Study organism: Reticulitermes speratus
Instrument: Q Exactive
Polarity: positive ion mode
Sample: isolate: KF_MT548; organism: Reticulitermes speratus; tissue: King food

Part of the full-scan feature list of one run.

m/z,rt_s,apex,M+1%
297.083,53,5.0e4,-
371.102,53,4.4e4,30
297.083,60,3.3e4,-
297.083,86,5.0e4,-
371.102,86,4.4e4,27
223.064,86,2.2e4,-
297.083,96,7.5e4,-
371.102,96,6.2e4,-
223.064,96,2.3e4,-
297.083,112,5.1e4,-
371.102,112,4.7e4,26
297.083,141,6.1e4,-
223.064,141,2.1e4,-
343.284,153,1.1e5,-
251.149,153,9.5e4,-
357.300,153,6.9e4,-
251.164,153,3.9e4,-
253.216,153,3.6e4,-
243.055,154,9.2e4,-
232.191,154,8.1e4,-
348.987,154,7.9e4,-
240.196,154,6.8e4,-
468.844,154,6.6e4,-
331.962,154,6.4e4,-
244.998,154,5.7e4,-
343.924,154,4.9e4,-
269.211,154,4.8e4,-
230.175,154,4.7e4,-
255.232,154,4.6e4,-
222.170,156,6.7e4,-
228.056,156,6.4e4,-
233.153,156,5.0e4,-
225.032,156,4.0e4,-
225.185,156,3.8e4,-
306.928,156,3.7e4,-
255.195,156,3.4e4,-
279.151,156,3.0e4,-
288.189,156,2.7e4,-
309.203,159,8.2e4,-
402.821,159,7.4e4,-
